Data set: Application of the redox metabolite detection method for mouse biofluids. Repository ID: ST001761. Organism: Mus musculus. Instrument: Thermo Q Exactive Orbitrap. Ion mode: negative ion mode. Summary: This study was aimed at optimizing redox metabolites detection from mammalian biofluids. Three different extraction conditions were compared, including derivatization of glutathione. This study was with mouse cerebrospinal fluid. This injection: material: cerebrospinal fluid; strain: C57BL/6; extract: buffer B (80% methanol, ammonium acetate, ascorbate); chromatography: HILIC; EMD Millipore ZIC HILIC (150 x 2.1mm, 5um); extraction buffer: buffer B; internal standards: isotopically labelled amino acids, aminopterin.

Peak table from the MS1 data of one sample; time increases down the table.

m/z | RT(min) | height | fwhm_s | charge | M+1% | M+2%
131.016 | 7.30 | 2.3e4 | 12 | - | - | -
113.097 | 7.30 | 1.8e4 | 6 | - | - | -
121.041 | 7.30 | 1.8e4 | 8 | - | - | -
356.963 | 7.30 | 1.5e4 | 11 | - | - | -
330.980 | 7.32 | 1.6e4 | 11 | - | - | -
107.024 | 7.32 | 8.3e4 | 21 | - | - | -
207.997 | 7.32 | 6.9e4 | 21 | - | - | -
330.935 | 7.32 | 2.0e4 | 9 | - | - | -
105.023 | 7.35 | 7.4e4 | 14 | - | - | -
187.061 | 7.35 | 2.6e4 | 21 | - | - | -
166.044 | 7.35 | 1.7e4 | 17 | - | - | -
230.975 | 7.35 | 1.7e4 | 13 | - | - | -
197.155 | 7.35 | 1.6e4 | 6 | - | - | -
277.057 | 7.37 | 4.1e4 | 27 | - | - | -
308.953 | 7.37 | 2.0e4 | 18 | - | - | -
125.025 | 7.37 | 2.0e4 | 20 | - | - | -
318.047 | 7.37 | 1.6e4 | 15 | - | - | -
245.078 | 7.40 | 5.9e4 | 15 | - | - | -
246.930 | 7.40 | 2.9e4 | 14 | - | - | -
352.089 | 7.40 | 2.7e4 | 27 | - | - | -
199.098 | 7.40 | 2.2e4 | 50 | - | - | -
265.074 | 7.40 | 1.9e4 | 5 | - | - | -
112.999 | 7.40 | 1.6e4 | 8 | - | - | -
464.992 | 7.40 | 1.5e4 | 5 | - | - | -
85.030 | 7.42 | 7.0e4 | 47 | - | - | -
222.915 | 7.42 | 6.1e4 | 71 | - | - | -
278.985 | 7.42 | 3.6e4 | 14 | - | - | -
127.040 | 7.42 | 3.1e4 | 17 | - | - | -
144.976 | 7.42 | 2.3e4 | 18 | - | - | -
328.925 | 7.42 | 1.8e4 | 9 | - | - | -
140.035 | 7.42 | 1.7e4 | 12 | - | - | -
313.079 | 7.42 | 1.7e4 | 3 | - | - | -
350.073 | 7.45 | 5.8e4 | 17 | 1 | 14 | -
93.019 | 7.45 | 4.0e4 | 27 | - | - | -
233.191 | 7.45 | 2.2e4 | 12 | - | - | -
165.997 | 7.45 | 2.0e4 | 20 | - | - | -
189.091 | 7.45 | 1.9e4 | 11 | - | - | -
168.030 | 7.45 | 1.8e4 | 6 | - | - | -
213.143 | 7.45 | 1.6e4 | 11 | - | - | -
180.067 | 7.47 | 6.5e4 | 21 | - | - | -
151.997 | 7.47 | 5.5e4 | 15 | - | - | -
127.004 | 7.47 | 5.2e4 | 29 | - | - | -
262.908 | 7.47 | 3.8e4 | 22 | - | - | -
245.030 | 7.47 | 3.6e4 | 4 | - | - | -
252.068 | 7.47 | 3.5e4 | 9 | - | - | -
174.955 | 7.47 | 3.2e4 | 15 | - | - | -
149.995 | 7.47 | 2.1e4 | 9 | - | - | -
254.016 | 7.47 | 2.0e4 | 5 | - | - | -
138.942 | 7.47 | 1.8e4 | 8 | - | - | -
173.118 | 7.47 | 1.8e4 | 30 | - | - | -
130.087 | 7.47 | 1.8e4 | 26 | - | - | -
137.987 | 7.47 | 1.6e4 | 6 | - | - | -
298.943 | 7.50 | 6.4e4 | 3 | - | - | -
198.041 | 7.50 | 3.1e4 | 24 | - | - | -
143.035 | 7.50 | 2.6e4 | 18 | - | - | -
244.985 | 7.50 | 2.2e4 | 5 | - | - | -
137.105 | 7.50 | 2.1e4 | 23 | - | - | -
153.031 | 7.50 | 1.8e4 | 20 | - | - | -
166.957 | 7.50 | 1.8e4 | 11 | - | - | -
149.061 | 7.50 | 1.7e4 | 26 | - | - | -
151.061 | 7.52 | 5.9e4 | 17 | - | - | -
212.076 | 7.52 | 5.8e4 | 18 | - | - | -
124.040 | 7.52 | 2.8e4 | 26 | - | - | -
125.097 | 7.52 | 1.7e4 | 20 | - | - | -
311.296 | 7.52 | 1.5e4 | 20 | - | - | -
156.943 | 7.55 | 8.3e4 | 54 | - | - | -
142.999 | 7.55 | 6.6e4 | 9 | - | - | -
191.989 | 7.55 | 2.5e4 | 18 | - | - | -
297.954 | 7.55 | 2.3e4 | 8 | - | - | -
142.917 | 7.55 | 2.2e4 | 6 | - | - | -
139.015 | 7.55 | 1.8e4 | 15 | - | - | -
86.025 | 7.55 | 1.5e4 | 20 | - | - | -
90.028 | 7.55 | 1.5e4 | 9 | - | - | -
194.082 | 7.57 | 3.0e4 | 89 | - | - | -
142.015 | 7.57 | 2.6e4 | 38 | - | - | -
144.976 | 7.57 | 2.2e4 | 17 | - | - | -
94.977 | 7.57 | 1.9e4 | 11 | - | - | -
144.030 | 7.57 | 1.9e4 | 14 | - | - | -
270.946 | 7.60 | 4.0e4 | 18 | - | - | -
134.047 | 7.60 | 3.5e4 | 14 | - | - | -
222.765 | 7.60 | 3.5e4 | 14 | - | - | -
140.919 | 7.60 | 3.5e4 | 15 | - | - | -
272.944 | 7.60 | 3.1e4 | 12 | - | - | -
224.763 | 7.60 | 2.8e4 | 11 | - | - | -
166.051 | 7.60 | 2.6e4 | 15 | - | - | -
330.862 | 7.60 | 2.4e4 | 16 | - | - | -
327.181 | 7.60 | 2.0e4 | 5 | - | - | -
259.921 | 7.60 | 1.9e4 | 8 | - | - | -
249.171 | 7.60 | 1.8e4 | 6 | - | - | -
183.139 | 7.60 | 1.6e4 | 11 | - | - | -
165.895 | 7.60 | 1.5e4 | 6 | - | - | -
394.966 | 7.62 | 3.5e4 | 5 | - | - | -
283.257 | 7.62 | 2.2e4 | 5 | - | - | -
178.816 | 7.62 | 4.2e4 | 11 | - | - | -
74.994 | 7.62 | 3.2e4 | 12 | - | - | -
176.818 | 7.62 | 2.5e4 | 12 | - | - | -
159.103 | 7.62 | 2.0e4 | 27 | - | - | -
116.072 | 7.62 | 1.6e4 | 8 | - | - | -
251.166 | 7.62 | 1.6e4 | 15 | - | - | -
163.897 | 7.62 | 1.5e4 | 11 | - | - | -
164.981 | 7.65 | 3.9e4 | 15 | - | - | -
257.987 | 7.65 | 3.0e4 | 11 | - | - | -
197.958 | 7.65 | 1.8e4 | 8 | - | - | -
464.992 | 7.65 | 1.8e4 | 11 | - | - | -
138.056 | 7.65 | 1.7e4 | 8 | - | - | -
168.013 | 7.65 | 1.6e4 | 15 | - | - | -
239.129 | 7.65 | 1.5e4 | 8 | - | - | -
169.087 | 7.67 | 3.9e4 | 41 | - | - | -
157.051 | 7.67 | 2.5e4 | 14 | - | - | -
199.134 | 7.67 | 2.3e4 | 14 | - | - | -
141.056 | 7.67 | 2.2e4 | 103 | - | - | -
112.999 | 7.67 | 2.1e4 | 12 | - | - | -
211.134 | 7.67 | 2.0e4 | 24 | - | - | -
166.023 | 7.67 | 1.9e4 | 14 | - | - | -
246.898 | 7.69 | 3.0e4 | 8 | - | - | -
180.926 | 7.70 | 5.6e4 | 9 | - | - | -
213.143 | 7.70 | 2.1e4 | 6 | - | - | -
316.880 | 7.70 | 1.7e4 | 9 | - | - | -
254.882 | 7.72 | 6.9e4 | 15 | - | - | -
136.878 | 7.72 | 6.4e4 | 11 | - | - | -
247.994 | 7.72 | 3.6e4 | 8 | - | - | -
198.892 | 7.72 | 3.5e4 | 6 | - | - | -
119.947 | 7.72 | 3.1e4 | 9 | - | - | -
240.881 | 7.72 | 2.4e4 | 8 | - | - | -
332.860 | 7.72 | 2.3e4 | 13 | - | - | -
168.030 | 7.72 | 2.3e4 | 11 | - | - | -
223.134 | 7.72 | 2.1e4 | 9 | - | - | -
258.982 | 7.72 | 2.1e4 | 6 | - | - | -
369.008 | 7.72 | 2.0e4 | 9 | - | - | -
143.035 | 7.72 | 1.8e4 | 14 | - | - | -
86.000 | 7.75 | 8.2e4 | 6 | - | - | -
210.932 | 7.75 | 7.7e4 | 11 | - | - | -
138.875 | 7.75 | 7.7e4 | 11 | - | - | -
134.895 | 7.75 | 7.6e4 | 6 | - | - | -
252.884 | 7.75 | 7.3e4 | 8 | - | - | -
261.025 | 7.75 | 6.7e4 | 12 | - | - | -
160.842 | 7.75 | 6.4e4 | 8 | - | - | -
286.912 | 7.75 | 6.3e4 | 7 | - | - | -
134.865 | 7.75 | 5.8e4 | 15 | - | - | -
162.839 | 7.75 | 5.8e4 | 12 | - | - | -
195.811 | 7.75 | 5.7e4 | 6 | - | - | -
232.925 | 7.75 | 5.6e4 | 12 | - | - | -
230.968 | 7.75 | 5.5e4 | 8 | - | - | -
312.909 | 7.75 | 4.8e4 | 8 | - | - | -
199.805 | 7.75 | 4.8e4 | 8 | - | - | -
228.993 | 7.75 | 4.8e4 | 5 | - | - | -
298.943 | 7.75 | 4.8e4 | 3 | - | - | -
179.056 | 7.75 | 4.0e4 | 106 | - | - | -
296.053 | 7.75 | 3.6e4 | 10 | - | - | -
136.863 | 7.75 | 3.4e4 | 8 | - | - | -
200.020 | 7.75 | 3.4e4 | 8 | - | - | -
220.008 | 7.75 | 3.2e4 | 9 | - | - | -
288.909 | 7.75 | 3.2e4 | 6 | - | - | -
170.833 | 7.75 | 2.4e4 | 8 | - | - | -
125.061 | 7.75 | 2.1e4 | 42 | - | - | -
260.980 | 7.75 | 2.1e4 | 5 | - | - | -
140.873 | 7.75 | 2.0e4 | 11 | - | - | -
238.885 | 7.75 | 1.9e4 | 5 | - | - | -
256.851 | 7.75 | 1.9e4 | 3 | - | - | -
243.051 | 7.75 | 1.8e4 | 5 | - | - | -
209.934 | 7.75 | 1.8e4 | 9 | - | - | -
72.993 | 7.75 | 1.7e4 | 11 | - | - | -
285.073 | 7.75 | 1.7e4 | 15 | - | - | -
249.992 | 7.75 | 1.5e4 | 8 | - | - | -
215.033 | 7.77 | 7.0e4 | 9 | - | - | -
150.887 | 7.77 | 5.0e4 | 9 | - | - | -
133.014 | 7.77 | 4.5e4 | 62 | - | - | -
329.923 | 7.77 | 3.1e4 | 6 | - | - | -
96.922 | 7.77 | 3.0e4 | 8 | - | - | -
128.983 | 7.77 | 2.6e4 | 11 | - | - | -
314.905 | 7.77 | 2.5e4 | 6 | - | - | -
123.009 | 7.77 | 2.0e4 | 18 | - | - | -
228.999 | 7.77 | 1.5e4 | 6 | - | - | -
268.801 | 7.79 | 4.3e4 | 8 | - | - | -
152.884 | 7.80 | 6.2e4 | 9 | - | - | -
270.798 | 7.80 | 3.4e4 | 9 | - | - | -
137.025 | 7.80 | 3.3e4 | 29 | - | - | -
266.804 | 7.80 | 3.0e4 | 6 | - | - | -
74.962 | 7.80 | 2.6e4 | 18 | - | - | -
97.030 | 7.80 | 2.0e4 | 8 | - | - | -
76.959 | 7.80 | 1.8e4 | 6 | - | - | -
308.995 | 7.80 | 1.6e4 | 8 | - | - | -
316.981 | 7.82 | 5.5e4 | 14 | - | - | -
202.055 | 7.82 | 2.3e4 | 8 | - | - | -
111.045 | 7.82 | 2.3e4 | 21 | - | - | -
366.865 | 7.82 | 1.9e4 | 7 | - | - | -
236.174 | 7.82 | 1.8e4 | 5 | - | - | -
86.025 | 7.82 | 1.6e4 | 6 | - | - | -
272.929 | 7.82 | 1.5e4 | 8 | - | - | -
236.938 | 7.85 | 5.4e4 | 12 | - | - | -
331.029 | 7.85 | 5.1e4 | 9 | - | - | -
238.936 | 7.85 | 5.0e4 | 11 | - | - | -
308.906 | 7.85 | 3.9e4 | 9 | - | - | -
296.962 | 7.85 | 3.2e4 | 8 | - | - | -
310.903 | 7.85 | 3.1e4 | 11 | - | - | -
134.047 | 7.85 | 2.5e4 | 8 | - | - | -
125.097 | 7.85 | 1.8e4 | 8 | - | - | -
250.947 | 7.87 | 8.9e4 | 11 | - | - | -
252.944 | 7.87 | 5.5e4 | 18 | - | - | -
248.046 | 7.87 | 4.9e4 | 3 | - | - | -
214.956 | 7.87 | 4.3e4 | 8 | - | - | -
307.048 | 7.87 | 4.2e4 | 14 | - | - | -
323.079 | 7.87 | 4.1e4 | 8 | - | - | -
96.009 | 7.87 | 3.1e4 | 14 | - | - | -
317.032 | 7.87 | 3.1e4 | 9 | - | - | -
254.941 | 7.87 | 2.4e4 | 3 | - | - | -
306.052 | 7.87 | 2.1e4 | 5 | - | - | -
192.976 | 7.87 | 2.0e4 | 8 | - | - | -
125.024 | 7.87 | 1.9e4 | 15 | - | - | -
266.912 | 7.87 | 1.8e4 | 8 | - | - | -
322.083 | 7.87 | 1.8e4 | 6 | - | - | -
315.985 | 7.87 | 1.7e4 | 9 | - | - | -
368.862 | 7.87 | 1.7e4 | 11 | - | - | -
466.925 | 7.87 | 1.7e4 | 8 | - | - | -
468.922 | 7.89 | 1.8e4 | 9 | - | - | -
350.073 | 7.90 | 6.8e4 | 21 | 1 | 20 | -
250.145 | 7.90 | 5.5e4 | 12 | - | - | -
321.044 | 7.90 | 4.8e4 | 9 | - | - | -
410.964 | 7.90 | 4.8e4 | 15 | - | - | -
211.001 | 7.90 | 4.6e4 | 6 | - | - | -
93.019 | 7.90 | 4.2e4 | 11 | - | - | -
183.103 | 7.90 | 3.7e4 | 36 | - | - | -
208.954 | 7.90 | 3.2e4 | 12 | - | - | -
303.059 | 7.90 | 2.7e4 | 5 | - | - | -
246.057 | 7.90 | 2.5e4 | 9 | - | - | -
402.950 | 7.90 | 1.9e4 | 8 | - | - | -
404.947 | 7.90 | 1.5e4 | 6 | - | - | -
133.087 | 7.92 | 7.7e4 | 170 | - | - | -
152.996 | 7.92 | 4.2e4 | 8 | - | - | -
224.083 | 7.92 | 3.9e4 | 5 | - | - | -
91.040 | 7.92 | 2.9e4 | 9 | - | - | -
503.010 | 7.92 | 2.6e4 | 21 | - | - | -
487.032 | 7.92 | 2.4e4 | 5 | - | - | -
265.164 | 7.92 | 2.3e4 | 5 | - | - | -
392.002 | 7.92 | 2.2e4 | 6 | - | - | -
645.053 | 7.92 | 2.1e4 | 12 | - | - | -
333.995 | 7.92 | 1.9e4 | 11 | - | - | -
260.041 | 7.92 | 1.8e4 | 20 | - | - | -
446.055 | 7.92 | 1.7e4 | 12 | - | - | -
386.050 | 7.92 | 1.6e4 | 9 | - | - | -
626.945 | 7.92 | 1.6e4 | 6 | - | - | -
161.045 | 7.95 | 5.2e4 | 7 | - | - | -
408.967 | 7.95 | 5.1e4 | 20 | - | - | -
566.987 | 7.95 | 3.0e4 | 22 | - | - | -
193.992 | 7.95 | 2.9e4 | 18 | - | - | -
329.014 | 7.95 | 2.6e4 | 18 | - | - | -
310.027 | 7.95 | 2.3e4 | 4 | - | - | -
87.020 | 7.97 | 6.0e4 | 18 | - | - | -
127.076 | 7.97 | 4.8e4 | 77 | - | - | -
154.015 | 7.97 | 4.7e4 | 74 | - | - | -
100.040 | 7.97 | 4.2e4 | 11 | - | - | -
610.093 | 7.97 | 4.0e4 | 4 | - | - | -
185.118 | 7.97 | 3.9e4 | 39 | - | - | -
525.001 | 7.97 | 3.5e4 | 4 | - | - | -
458.058 | 7.97 | 3.3e4 | 4 | - | - | -
349.039 | 7.97 | 2.4e4 | 6 | - | - | -
240.003 | 7.97 | 1.8e4 | 6 | - | - | -
278.926 | 7.97 | 1.8e4 | 4 | - | - | -
353.005 | 7.99 | 7.3e4 | 23 | - | - | -
239.202 | 8.00 | 3.9e4 | 4 | - | - | -
604.074 | 8.00 | 2.3e4 | 4 | - | - | -
270.252 | 8.00 | 2.0e4 | 4 | - | - | -
241.001 | 8.00 | 1.9e4 | 9 | - | - | -
683.024 | 8.00 | 1.8e4 | 9 | - | - | -
298.157 | 8.00 | 1.7e4 | 4 | - | - | -
611.059 | 8.00 | 1.7e4 | 7 | - | - | -
272.070 | 8.02 | 6.0e4 | 12 | - | - | -
145.051 | 8.02 | 5.7e4 | 44 | - | - | -
175.010 | 8.02 | 4.2e4 | 21 | - | - | -
761.094 | 8.02 | 3.5e4 | 9 | - | - | -
352.011 | 8.02 | 2.9e4 | 9 | - | - | -
279.078 | 8.02 | 2.9e4 | 4 | - | - | -
278.072 | 8.02 | 2.5e4 | 7 | - | - | -
356.026 | 8.02 | 2.1e4 | 4 | - | - | -
453.073 | 8.02 | 2.1e4 | 4 | - | - | -
280.207 | 8.02 | 2.0e4 | 4 | - | - | -
249.171 | 8.02 | 2.0e4 | 4 | - | - | -
309.064 | 8.02 | 1.9e4 | 6 | - | - | -
295.013 | 8.05 | 7.7e4 | 7 | - | - | -
175.024 | 8.05 | 5.7e4 | 12 | - | - | -
346.118 | 8.05 | 3.8e4 | 4 | - | - | -
221.182 | 8.05 | 2.9e4 | 12 | - | - | -
367.358 | 8.05 | 2.7e4 | 4 | - | - | -
357.031 | 8.05 | 2.6e4 | 10 | - | - | -
269.212 | 8.05 | 2.1e4 | 6 | - | - | -
453.045 | 8.05 | 2.1e4 | 10 | - | - | -
295.054 | 8.07 | 7.4e4 | 20 | - | - | -
459.054 | 8.07 | 8.7e4 | 15 | - | - | -
242.221 | 8.07 | 5.6e4 | 4 | - | - | -
511.024 | 8.07 | 5.1e4 | 13 | - | - | -
335.043 | 8.07 | 4.3e4 | 17 | - | - | -
437.072 | 8.07 | 4.2e4 | 12 | - | - | -
667.048 | 8.07 | 4.2e4 | 21 | - | - | -
625.063 | 8.07 | 3.9e4 | 6 | - | - | -
225.186 | 8.07 | 3.7e4 | 7 | - | - | -
467.042 | 8.07 | 3.6e4 | 13 | - | - | -
366.982 | 8.07 | 3.4e4 | 9 | - | - | -
194.083 | 8.07 | 3.1e4 | 6 | - | - | -
246.057 | 8.07 | 2.8e4 | 10 | - | - | -
617.076 | 8.07 | 2.8e4 | 16 | - | - | -
517.013 | 8.07 | 2.6e4 | 8 | - | - | -
471.043 | 8.07 | 1.8e4 | 3 | - | - | -
383.027 | 8.07 | 1.8e4 | 4 | - | - | -
587.094 | 8.10 | 7.0e4 | 10 | 1 | 37 | 9
295.025 | 8.10 | 5.9e4 | 13 | - | - | -
161.026 | 8.10 | 5.8e4 | 26 | - | - | -
326.188 | 8.10 | 5.8e4 | 4 | - | - | -
194.997 | 8.10 | 5.3e4 | 26 | - | - | -
154.087 | 8.10 | 5.3e4 | 8 | - | - | -
397.023 | 8.10 | 5.2e4 | 21 | - | - | -
101.005 | 8.10 | 4.7e4 | 12 | - | - | -
344.991 | 8.10 | 4.5e4 | 18 | - | - | -
301.035 | 8.10 | 4.1e4 | 15 | - | - | -
224.083 | 8.10 | 3.9e4 | 13 | - | - | -
358.994 | 8.10 | 3.8e4 | 4 | - | - | -
487.033 | 8.10 | 3.7e4 | 4 | - | - | -
159.066 | 8.10 | 3.5e4 | 38 | - | - | -
319.046 | 8.10 | 3.1e4 | 4 | - | - | -
661.031 | 8.10 | 2.9e4 | 9 | - | - | -
280.236 | 8.10 | 2.7e4 | 4 | - | - | -
96.009 | 8.10 | 2.6e4 | 9 | - | - | -
525.001 | 8.10 | 2.4e4 | 14 | - | - | -
334.047 | 8.10 | 2.3e4 | 4 | - | - | -
510.030 | 8.10 | 2.2e4 | 9 | - | - | -
247.170 | 8.10 | 1.8e4 | 6 | - | - | -
309.014 | 8.12 | 3.7e4 | 21 | - | - | -
149.010 | 8.12 | 3.5e4 | 63 | - | - | -
568.983 | 8.12 | 2.6e4 | 4 | - | - | -
431.050 | 8.12 | 2.5e4 | 3 | - | - | -
333.995 | 8.12 | 2.4e4 | 9 | - | - | -
396.027 | 8.12 | 2.3e4 | 6 | - | - | -
129.056 | 8.15 | 8.3e4 | 803 | - | - | -
185.082 | 8.15 | 3.8e4 | 23 | - | - | -
236.174 | 8.15 | 1.5e4 | 3 | - | - | -
173.082 | 8.17 | 3.6e4 | 84 | - | - | -
287.038 | 8.17 | 2.9e4 | 14 | - | - | -
349.039 | 8.17 | 2.9e4 | 12 | - | - | -
270.252 | 8.17 | 2.1e4 | 6 | - | - | -
74.962 | 8.17 | 1.9e4 | 11 | - | - | -
224.028 | 8.17 | 1.8e4 | 8 | - | - | -
251.165 | 8.17 | 1.8e4 | 6 | - | - | -
669.045 | 8.17 | 1.7e4 | 16 | - | - | -
162.839 | 8.20 | 6.8e4 | 6 | - | - | -
134.047 | 8.20 | 3.8e4 | 6 | - | - | -
372.990 | 8.20 | 3.6e4 | 7 | - | - | -
458.058 | 8.20 | 2.7e4 | 5 | - | - | -
199.134 | 8.20 | 2.5e4 | 59 | - | - | -
249.171 | 8.20 | 2.3e4 | 9 | - | - | -
193.992 | 8.20 | 2.2e4 | 6 | - | - | -
366.972 | 8.20 | 1.8e4 | 5 | - | - | -
227.129 | 8.20 | 1.6e4 | 8 | - | - | -
330.996 | 8.22 | 2.0e4 | 11 | - | - | -
214.971 | 8.22 | 8.2e4 | 11 | - | - | -
134.865 | 8.22 | 6.5e4 | 20 | - | - | -
190.987 | 8.22 | 6.5e4 | 27 | - | - | -
154.999 | 8.22 | 5.7e4 | 9 | - | - | -
316.981 | 8.22 | 5.7e4 | 15 | - | - | -
337.013 | 8.22 | 5.6e4 | 8 | - | - | -
179.989 | 8.22 | 3.9e4 | 50 | - | - | -
248.046 | 8.22 | 3.8e4 | 3 | - | - | -
199.805 | 8.22 | 3.8e4 | 6 | - | - | -
241.145 | 8.22 | 3.2e4 | 5 | - | - | -
93.019 | 8.22 | 3.1e4 | 6 | - | - | -
254.963 | 8.22 | 2.7e4 | 8 | - | - | -
293.036 | 8.22 | 2.3e4 | 6 | - | - | -
125.097 | 8.22 | 1.9e4 | 45 | - | - | -
315.057 | 8.22 | 1.8e4 | 9 | - | - | -
260.985 | 8.22 | 1.5e4 | 12 | - | - | -
473.051 | 8.24 | 1.9e4 | 9 | - | - | -
334.992 | 8.25 | 8.8e4 | 17 | - | - | -
157.087 | 8.25 | 8.4e4 | 506 | - | - | -
174.013 | 8.25 | 2.3e4 | 18 | - | - | -
167.037 | 8.25 | 2.3e4 | 6 | - | - | -
257.240 | 8.25 | 1.7e4 | 12 | - | - | -
377.006 | 8.25 | 1.5e4 | 5 | - | - | -
123.045 | 8.27 | 1.6e4 | 12 | - | - | -
262.976 | 8.30 | 7.4e4 | 17 | - | - | -
325.095 | 8.30 | 5.3e4 | 9 | - | - | -
308.995 | 8.30 | 4.3e4 | 8 | - | - | -
331.029 | 8.30 | 3.5e4 | 11 | - | - | -
174.041 | 8.30 | 3.5e4 | 24 | - | - | -
386.973 | 8.30 | 2.9e4 | 9 | - | - | -
230.980 | 8.30 | 2.6e4 | 12 | - | - | -
93.019 | 8.30 | 2.6e4 | 6 | - | - | -
212.002 | 8.30 | 2.5e4 | 24 | - | - | -
324.057 | 8.30 | 2.2e4 | 9 | - | - | -
167.108 | 8.30 | 2.0e4 | 6 | - | - | -
182.923 | 8.30 | 2.0e4 | 8 | - | - | -
213.143 | 8.30 | 1.9e4 | 26 | - | - | -
197.155 | 8.30 | 1.9e4 | 9 | - | - | -
338.963 | 8.30 | 1.7e4 | 8 | - | - | -
166.015 | 8.30 | 1.5e4 | 12 | - | - | -
153.019 | 8.32 | 5.4e4 | 17 | - | - | -
217.049 | 8.32 | 4.1e4 | 12 | - | - | -
127.004 | 8.32 | 3.1e4 | 21 | - | - | -
103.040 | 8.32 | 2.8e4 | 45 | - | - | -
180.926 | 8.32 | 2.7e4 | 23 | - | - | -
125.900 | 8.32 | 2.3e4 | 8 | - | - | -
236.997 | 8.32 | 2.1e4 | 6 | - | - | -
157.037 | 8.32 | 2.1e4 | 11 | - | - | -
